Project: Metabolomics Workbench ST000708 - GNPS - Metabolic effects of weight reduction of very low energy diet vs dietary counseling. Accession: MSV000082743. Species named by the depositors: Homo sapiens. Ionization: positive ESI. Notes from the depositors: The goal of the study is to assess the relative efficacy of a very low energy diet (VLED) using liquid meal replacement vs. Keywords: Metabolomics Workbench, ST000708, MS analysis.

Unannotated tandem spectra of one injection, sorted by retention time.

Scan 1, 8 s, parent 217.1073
strong (>30%): 98.9762 98.9862 139.0135 155.0724 157.0164
medium (5-30%): 111.0451 111.1121 114.9214 115.9545 129.0738 156.9277 157.0338 158.0129 158.0303

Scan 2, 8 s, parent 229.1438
strong (>30%): 127.9586 169.1116 187.1481 187.9929
medium (5-30%): 55.0582 102.0926 105.9396 127.0891 147.0701 168.9933 169.0144 169.9681 211.1316

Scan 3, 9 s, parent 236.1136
strong (>30%): 159.0640 236.1096
medium (5-30%): 74.9337 98.9727 113.0621 135.0498 158.0081 179.1261 180.1037 180.1316 219.1286
weak (<5%): 180.1202

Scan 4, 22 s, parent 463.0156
strong (>30%): 135.0025 299.0098 463.0154
medium (5-30%): 217.0051 217.0758 268.9988 381.0865
weak (<5%): 320.9391 381.1213

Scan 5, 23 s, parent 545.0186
strong (>30%): 135.0020 299.0088 463.0162 545.0162
medium (5-30%): 186.9941 217.0069 268.9999 299.0342 381.0895 433.0103 484.9357
weak (<5%): 217.0823 381.0174

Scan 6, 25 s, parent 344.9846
strong (>30%): 262.9818 344.9852
medium (5-30%): 104.9929 328.0834
weak (<5%): 180.9751

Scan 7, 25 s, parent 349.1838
strong (>30%): 349.1812
medium (5-30%): 206.9421 265.1588 266.9163 266.9710 267.1018 267.1310 267.1569 286.9322 288.9435 305.2646 331.2014 331.9996 332.2773

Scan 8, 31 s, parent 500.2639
strong (>30%): 387.1786 483.3541 500.2662
medium (5-30%): 59.0525 105.0695 114.0928 117.0924 121.0636 175.1323 233.1746 267.1212 291.2175 320.0539 387.2171

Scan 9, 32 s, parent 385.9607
strong (>30%): 266.1390 325.8919 325.9531 326.1736 327.0676 351.2067 369.1197
medium (5-30%): 119.0478 121.0629 212.9356 341.9987 351.2418

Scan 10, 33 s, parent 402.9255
strong (>30%): 236.9311 280.9276 298.9125 342.9498
medium (5-30%): 119.0493 152.9104 222.8850 238.9148 264.9522 283.1091 298.9443 300.9647 340.9423
weak (<5%): 119.0601

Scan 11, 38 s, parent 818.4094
strong (>30%): 387.1764 415.2121 432.2392
medium (5-30%): 119.0854 404.2051
weak (<5%): 281.1358

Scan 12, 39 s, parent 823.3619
strong (>30%): 437.1909 823.3661
medium (5-30%): 409.1643

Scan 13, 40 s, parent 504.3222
strong (>30%): 504.3196
medium (5-30%): 88.1131 89.1167 487.2314
weak (<5%): 88.0782 90.0938 119.0841 415.2122 417.2221 424.3678 454.0355 487.2539 502.7239 502.7556

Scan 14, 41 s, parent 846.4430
strong (>30%): 415.2108 432.2375 846.4365
medium (5-30%): 119.0860 281.1401

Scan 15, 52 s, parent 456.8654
strong (>30%): 456.8658
medium (5-30%): 274.9356 334.9047 336.8892 374.9352
weak (<5%): 234.9026 256.9599 290.9227 336.8633 338.9740 352.8280 396.8976 396.9237 422.0807

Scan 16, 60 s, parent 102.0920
strong (>30%): 60.0481 102.0936
medium (5-30%): 60.0843

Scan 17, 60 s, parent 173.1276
strong (>30%): 69.9647 113.9509 131.0835 154.9802 173.1306
medium (5-30%): 71.0503 71.9396 89.0360 89.0464 112.9136 154.9672 154.9946

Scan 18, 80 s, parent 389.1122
strong (>30%): 207.0318 223.0641 281.0503 297.0803
medium (5-30%): 129.0561 149.0419 167.0528 190.9989 248.9861 265.0201 266.9952 347.2292 355.0670 372.3163

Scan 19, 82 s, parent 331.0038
strong (>30%): 98.9846 149.0241 150.0283 176.9903 252.9974 314.1476 330.9993
medium (5-30%): 91.0564 92.0584 174.9892 212.9247 229.9262 254.9998 270.9757

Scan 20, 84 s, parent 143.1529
strong (>30%): 143.1546
medium (5-30%): 59.0630 60.0478 84.0834 101.1084 102.0928
weak (<5%): 82.9993 101.0345 101.0722 101.9519 125.1056 126.0962

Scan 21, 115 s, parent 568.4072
strong (>30%): 510.3550
medium (5-30%): 184.0729 492.3426 568.4084

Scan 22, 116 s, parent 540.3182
strong (>30%): 540.3165
medium (5-30%): 104.1104 162.9467 203.0081 262.0833 473.2657 474.2596 489.0553 510.7838
weak (<5%): 283.0554 338.9253

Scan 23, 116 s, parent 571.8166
strong (>30%): 473.2607 532.3387 571.8170
medium (5-30%): 104.1078 285.0173 504.2318 540.3168 540.8286 541.3279 541.8321
weak (<5%): 473.2242 474.2712

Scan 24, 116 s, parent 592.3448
strong (>30%): 592.3445
medium (5-30%): 104.1070 473.2688 476.3054 532.3312 540.3359
weak (<5%): 266.0632 417.2312 473.2502 475.2745 492.3429 533.2833 540.3076 574.3541

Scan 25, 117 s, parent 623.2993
strong (>30%): 623.2990
medium (5-30%): 104.1086 492.3474 507.2504 563.2749
weak (<5%): 207.9313 297.0123 324.1889 430.1677 448.1645 448.1825 448.1998 504.2083 593.3110

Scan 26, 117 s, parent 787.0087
strong (>30%): 532.3347
medium (5-30%): 473.2650 533.3441 787.0099

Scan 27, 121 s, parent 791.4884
strong (>30%): 791.4892
medium (5-30%): 104.1076 184.0731 492.3395 510.3530
weak (<5%): 417.0109 511.3719 532.3297 563.2654 628.1567 643.2207 644.1755 688.2203 788.9355

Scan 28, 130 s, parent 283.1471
strong (>30%): 114.9611
medium (5-30%): 96.9527 102.9684 162.9883 163.0278 171.0235 198.1254 199.0737 224.0953 224.1516 227.0818 227.0957 241.1410
weak (<5%): 196.1378

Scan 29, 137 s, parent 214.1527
strong (>30%): 113.0356 155.0827 197.1285 214.1551
medium (5-30%): 85.0415 112.9680 113.9512 127.0873 154.9770 158.0278 172.1472 172.9883
weak (<5%): 172.1046 196.1452

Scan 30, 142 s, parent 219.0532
strong (>30%): 98.9756
medium (5-30%): 54.9889 158.9954 159.0322 203.1404

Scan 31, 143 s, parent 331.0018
strong (>30%): 98.9850 149.0238 150.0289 176.9886 252.9958 314.1480 331.0032
medium (5-30%): 91.0556 92.0584 174.9873 205.0821 206.0885 254.9931 314.1639

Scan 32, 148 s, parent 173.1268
strong (>30%): 89.0359 113.9509 131.0821 154.9767 173.1278
medium (5-30%): 54.9438 67.0554 69.9632 71.9436 86.0601 112.9246 112.9348 131.0426 155.0039

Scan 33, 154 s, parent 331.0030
strong (>30%): 91.0564 98.9842 149.0235 176.9869 252.9977 314.1483 331.0027
medium (5-30%): 92.0605 150.0267 174.9885 205.0891 206.0891 254.9947 271.9411

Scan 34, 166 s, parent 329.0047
strong (>30%): 98.9856 174.9936 252.9986 329.0062
medium (5-30%): 176.9880 251.0021
weak (<5%): 312.3273

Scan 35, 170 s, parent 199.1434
strong (>30%): 98.9756 157.9750 199.1446
medium (5-30%): 54.9862 57.9369 98.9608 113.9851 116.9506 138.9684 140.0391 157.0951 157.9503 158.0141 180.9746

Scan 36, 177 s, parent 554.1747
strong (>30%): 355.0695 371.1008
medium (5-30%): 207.0317 223.0635 266.9988 281.0506 297.0819 537.1495 554.1752
weak (<5%): 519.1383

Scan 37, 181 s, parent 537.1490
strong (>30%): 281.0505 355.0692 371.1005
medium (5-30%): 147.0636 207.0340 223.0643 266.9969 282.0497 372.9443 416.0477 458.9557 477.1577 504.1093 520.1381

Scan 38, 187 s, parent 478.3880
strong (>30%): 88.1135 478.3944
weak (<5%): 371.1087

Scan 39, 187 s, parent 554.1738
strong (>30%): 355.0692 371.1030
medium (5-30%): 207.0307 223.0641 266.9993 281.0510 341.0175 420.1960 494.2326 519.1235 519.1474 537.1517 554.1759

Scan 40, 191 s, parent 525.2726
strong (>30%): 465.2476 525.2711
medium (5-30%): 391.2096
weak (<5%): 213.0019

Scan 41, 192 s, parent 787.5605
strong (>30%): 443.2668 727.5350 787.5594
medium (5-30%): 309.2094 383.2443 401.2552 635.4905 653.4985

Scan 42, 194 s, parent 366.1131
strong (>30%): 88.1133 222.1071 279.0918 282.1458 349.2131
medium (5-30%): 84.0814 101.0571 201.0440 209.1423 223.1085 279.1086 280.9876 282.1920 324.1910

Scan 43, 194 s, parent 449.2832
strong (>30%): 367.2807 449.2785
medium (5-30%): 59.0624 104.9924 268.0191 315.2304 375.2362 389.2628

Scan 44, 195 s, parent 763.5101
strong (>30%): 727.5399 763.5105
medium (5-30%): 309.2112 383.2457 401.2581 419.2175 615.4124 635.4941 653.5060 690.4554
weak (<5%): 383.2688 616.4232 616.4420 653.5568

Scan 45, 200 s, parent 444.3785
strong (>30%): 59.0627 427.3042 427.3781 444.3761
medium (5-30%): 185.1165 309.2145 310.2156 315.1794 315.2557 384.2565
weak (<5%): 139.1138 175.9139 309.2006 324.2393

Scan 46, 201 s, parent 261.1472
strong (>30%): 98.9760
medium (5-30%): 99.9798 140.0021 140.9620 141.0053 141.0436 158.9981 159.0321 159.9985 160.0361 200.9683 201.0210 201.0583 220.0494

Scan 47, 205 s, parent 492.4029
strong (>30%): 102.1280 475.2964 492.4029
medium (5-30%): 149.0231 251.0442 307.1094 363.1718 391.2773 419.2325

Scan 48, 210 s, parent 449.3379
strong (>30%): 59.0630 449.3385

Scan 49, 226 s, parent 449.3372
strong (>30%): 59.0631 449.3363

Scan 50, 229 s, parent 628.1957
strong (>30%): 355.0694 371.1003 628.1930
medium (5-30%): 207.0326 223.0631 266.9985 281.0496 297.0815 341.0180 429.0891 445.1205 593.1577 611.1674
weak (<5%): 241.0728

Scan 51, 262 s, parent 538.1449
strong (>30%): 207.0315 223.0628 281.0503 521.1179 538.1451
medium (5-30%): 297.0827 299.0612 503.1079

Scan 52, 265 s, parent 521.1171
strong (>30%): 207.0313 223.0633 281.0502 521.1156
medium (5-30%): 191.0009 297.0840 299.0607 360.3203 400.9856 415.0382 503.1066 504.3090
weak (<5%): 282.0434 460.9362

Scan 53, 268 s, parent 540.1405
strong (>30%): 207.0319 209.0290 223.0630 225.0610 281.0506 282.0506 283.0490 523.1174 540.1435
medium (5-30%): 208.0328 224.0646 299.0729 301.0612 505.1026

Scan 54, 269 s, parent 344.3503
strong (>30%): 327.0780 344.3493
medium (5-30%): 98.9848 174.9912 250.9986 327.0092
weak (<5%): 215.0260

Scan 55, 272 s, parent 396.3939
strong (>30%): 59.0629 338.3404 396.3967
medium (5-30%): 379.2377
weak (<5%): 252.1336

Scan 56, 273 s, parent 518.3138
strong (>30%): 360.3272 518.3136
medium (5-30%): 180.9788 360.3553 458.2856
weak (<5%): 360.3634 501.1641 501.3663

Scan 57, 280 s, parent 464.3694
strong (>30%): 74.0983 343.0149 431.0892 447.1177 447.4058 464.3737
medium (5-30%): 147.0634 207.0296 341.0173 342.0184 429.0881 429.2494
weak (<5%): 223.0682 381.1729

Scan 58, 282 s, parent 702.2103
strong (>30%): 355.0688 371.1009 429.0881 445.1193 702.2089
medium (5-30%): 223.0637 266.9978 281.0502 297.0830 341.0187 667.1752
weak (<5%): 207.0314 315.0909 519.1363

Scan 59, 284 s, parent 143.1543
strong (>30%): 143.1547
medium (5-30%): 59.0633 60.0474 84.0822 101.1085 102.0928
weak (<5%): 69.0711 82.9987 97.1012 101.0343 125.1000

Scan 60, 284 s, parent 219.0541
strong (>30%): 98.9764 159.0316
medium (5-30%): 54.9887 158.9957 203.1433
